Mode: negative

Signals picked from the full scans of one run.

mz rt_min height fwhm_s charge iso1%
453.655 18.79 2.4e1 6 - -
592.649 18.81 1.4e1 7 - -
359.702 18.82 3.0e1 9 - -
296.785 18.82 2.7e1 12 - -
270.782 18.82 1.8e1 19 - -
434.657 18.82 1.4e1 6 - -
287.771 18.82 1.3e1 10 - -
396.814 18.84 2.6e1 17 - -
214.819 18.84 1.8e1 47 - -
222.816 18.84 1.4e1 4 - -
463.743 18.84 1.3e1 8 - -
366.704 18.86 2.6e1 10 - -
242.855 18.86 2.6e1 12 - -
511.605 18.86 2.2e1 13 - -
238.855 18.86 2.1e1 9 - -
298.782 18.88 3.0e1 10 - -
444.670 18.88 2.3e1 8 - -
453.738 18.88 2.2e1 12 - -
480.683 18.88 2.2e1 8 - -
272.783 18.88 1.9e1 20 - -
202.886 18.88 1.7e1 5 - -
429.789 18.89 2.4e1 10 - -
217.825 18.89 1.8e1 10 - -
273.781 18.89 1.5e1 7 - -
186.883 18.89 1.4e1 9 - -
375.691 18.89 1.2e1 16 - -
368.720 18.91 2.6e1 11 - -
697.495 18.91 1.1e1 8 - -
452.657 18.93 2.7e1 9 - -
390.815 18.93 2.5e1 14 - -
166.884 18.93 2.2e1 30 - -
432.651 18.93 1.9e1 5 - -
403.699 18.94 1.8e1 8 - -
521.583 18.94 1.7e1 7 - -
504.601 18.96 2.6e1 6 - -
216.821 18.96 2.3e1 17 - -
391.806 18.96 2.2e1 10 - -
218.820 18.96 1.9e1 6 - -
297.791 18.96 1.8e1 13 - -
188.878 18.98 2.3e1 8 - -
509.605 18.98 1.8e1 7 - -
436.665 18.98 1.7e1 7 - -
501.612 18.98 1.5e1 7 - -
419.671 18.98 1.4e1 9 - -
391.687 18.98 1.2e1 8 - -
368.697 19.00 1.7e1 8 - -
217.819 19.00 1.6e1 17 - -
402.697 19.01 2.0e1 8 - -
145.893 19.01 1.9e1 7 - -
600.571 19.05 2.1e1 10 - -
596.542 19.05 1.6e1 13 - -
445.661 19.06 2.1e1 14 - -
597.548 19.06 2.0e1 7 - -
381.709 19.06 1.2e1 9 - -
449.654 19.10 2.5e1 6 - -
535.686 19.10 1.8e1 8 - -
452.756 19.10 1.4e1 13 - -
242.851 19.11 2.0e1 10 - -
437.672 19.13 2.2e1 6 - -
189.880 19.13 1.2e1 6 - -
509.612 19.15 2.6e1 7 - -
270.783 19.15 2.2e1 8 - -
671.511 19.15 2.0e1 6 - -
441.666 19.15 1.8e1 9 - -
163.885 19.15 1.7e1 8 - -
504.587 19.15 1.7e1 8 - -
749.469 19.15 1.2e1 7 - -
357.707 19.17 2.2e1 6 - -
515.610 19.17 1.8e1 7 - -
415.674 19.17 1.8e1 9 - -
145.893 19.17 1.6e1 17 - -
542.700 19.18 2.4e1 17 - -
144.886 19.18 2.3e1 8 - -
533.692 19.18 1.8e1 9 - -
418.670 19.18 1.6e1 9 - -
448.657 19.20 2.4e1 9 - -
220.824 19.20 2.2e1 5 - -
238.862 19.20 1.6e1 14 - -
278.791 19.20 1.0e1 8 - -
459.646 19.22 1.7e1 6 - -
340.848 19.23 1.4e1 8 - -
247.926 19.25 2.8e1 14 - -
272.784 19.25 1.9e1 8 - -
270.852 19.25 1.7e1 9 - -
458.663 19.27 1.4e1 8 - -
216.822 19.32 2.1e1 7 - -
166.883 19.32 1.5e1 13 - -
296.785 19.34 2.6e1 7 - -
370.731 19.34 1.4e1 9 - -
431.666 19.34 1.1e1 8 - -
451.663 19.35 2.7e1 10 - -
358.708 19.35 2.7e1 12 - -
535.673 19.37 2.2e1 9 - -
515.606 19.37 1.3e1 8 - -
397.701 19.39 1.8e1 9 - -
511.599 19.39 1.7e1 8 - -
234.861 19.39 1.6e1 8 - -
531.689 19.40 1.7e1 10 - -
218.820 19.42 2.0e1 19 - -
